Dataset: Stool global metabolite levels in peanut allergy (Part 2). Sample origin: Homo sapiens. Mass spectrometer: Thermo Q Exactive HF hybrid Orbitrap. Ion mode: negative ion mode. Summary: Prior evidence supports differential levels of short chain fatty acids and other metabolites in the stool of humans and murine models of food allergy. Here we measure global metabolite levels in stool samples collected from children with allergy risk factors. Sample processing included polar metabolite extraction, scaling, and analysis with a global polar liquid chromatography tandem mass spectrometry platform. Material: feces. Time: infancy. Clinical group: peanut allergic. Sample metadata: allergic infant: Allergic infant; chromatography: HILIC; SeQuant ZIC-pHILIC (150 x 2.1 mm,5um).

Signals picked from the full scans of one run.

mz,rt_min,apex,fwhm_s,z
172.0246,8.11,8.5e4,14,-
129.0547,8.11,8.3e4,25,-
297.0510,8.11,7.3e4,10,-
115.0391,8.11,6.5e4,49,-
291.0881,8.11,6.4e4,20,-
249.0613,8.11,6.2e4,18,-
85.0284,8.11,6.1e4,34,-
203.0307,8.11,6.1e4,23,-
126.9042,8.11,4.6e4,8,-
176.0383,8.11,4.6e4,16,-
276.0989,8.11,4.5e4,13,-
309.1088,8.11,4.5e4,8,-
287.0412,8.11,4.5e4,9,-
357.0840,8.11,4.4e4,14,-
176.0017,8.14,2.0e5,13,-
121.0286,8.14,1.7e5,32,-
319.0823,8.14,1.5e5,16,-
94.0287,8.14,1.2e5,11,-
313.0705,8.14,9.7e4,8,-
195.0872,8.14,7.0e4,7,-
332.0985,8.14,7.0e4,19,-
116.0344,8.14,6.2e4,17,-
159.0369,8.14,6.0e4,11,-
244.0455,8.14,5.1e4,11,-
76.9688,8.14,4.1e4,21,-
181.0934,8.16,2.2e5,13,-
403.0549,8.16,1.1e5,17,-
103.0392,8.16,1.1e5,27,-
96.9687,8.16,1.1e5,47,-
149.0462,8.16,7.8e4,6,-
259.1184,8.16,6.4e4,26,-
445.0811,8.16,6.2e4,12,-
79.9555,8.16,6.0e4,6,-
351.0752,8.19,2.2e5,12,1
246.0660,8.19,1.4e5,10,-
137.0600,8.19,1.3e5,13,-
391.0922,8.19,1.2e5,21,-
235.0821,8.19,1.2e5,27,-
359.0654,8.19,9.7e4,20,-
98.0238,8.19,8.4e4,16,-
387.0602,8.19,8.1e4,20,-
223.0611,8.19,6.8e4,11,-
80.0107,8.19,6.8e4,16,-
386.1124,8.19,6.6e4,5,-
361.0813,8.19,6.3e4,10,-
301.0927,8.19,5.7e4,10,-
109.0286,8.19,5.6e4,11,-
418.1023,8.19,5.3e4,12,-
103.9980,8.19,5.2e4,27,-
417.0860,8.19,5.0e4,11,-
130.0501,8.19,4.7e4,17,-
403.0909,8.19,4.5e4,10,-
148.0750,8.19,4.2e4,10,-
102.0551,8.22,1.4e5,18,-
347.0648,8.22,1.3e5,14,-
117.0548,8.22,1.1e5,19,-
417.0702,8.22,8.7e4,10,-
458.0969,8.22,7.7e4,10,-
91.0390,8.22,7.5e4,16,-
467.0862,8.22,7.2e4,18,-
101.0598,8.22,7.2e4,24,-
109.0282,8.22,6.4e4,14,-
120.0493,8.22,5.5e4,17,-
181.0057,8.24,2.2e5,17,-
145.0611,8.24,2.1e5,14,-
119.0581,8.24,1.8e5,12,-
79.9559,8.24,1.6e5,11,-
102.0548,8.24,1.6e5,14,-
101.0233,8.24,1.4e5,52,-
389.0758,8.24,1.1e5,20,-
106.9794,8.24,1.0e5,16,-
252.9856,8.24,1.0e5,9,-
217.0713,8.24,1.0e5,25,-
117.0185,8.24,9.0e4,22,-
90.9704,8.24,8.7e4,14,-
181.0951,8.24,7.8e4,16,-
164.0711,8.24,7.5e4,47,-
420.9524,8.24,7.3e4,12,-
272.0446,8.24,6.4e4,12,-
302.0550,8.24,6.1e4,5,-
126.9602,8.24,5.8e4,9,-
94.9627,8.24,4.7e4,44,-
119.3427,8.24,4.1e4,10,-
167.0343,8.27,2.6e5,15,-
146.9724,8.27,1.6e5,14,-
127.0392,8.27,1.4e5,20,-
150.0388,8.27,1.4e5,11,-
461.0603,8.27,1.3e5,12,-
124.6595,8.27,1.1e5,15,-
125.3226,8.27,1.1e5,15,-
208.9734,8.27,8.1e4,17,-
186.9911,8.27,8.1e4,14,-
131.0705,8.27,8.0e4,28,-
317.0681,8.27,6.2e4,11,-
341.0876,8.27,6.0e4,44,-
124.9753,8.27,5.5e4,12,-
401.0754,8.27,5.3e4,21,-
176.0557,8.27,5.0e4,18,-
274.9677,8.27,5.0e4,12,-
127.0117,8.27,4.4e4,13,-
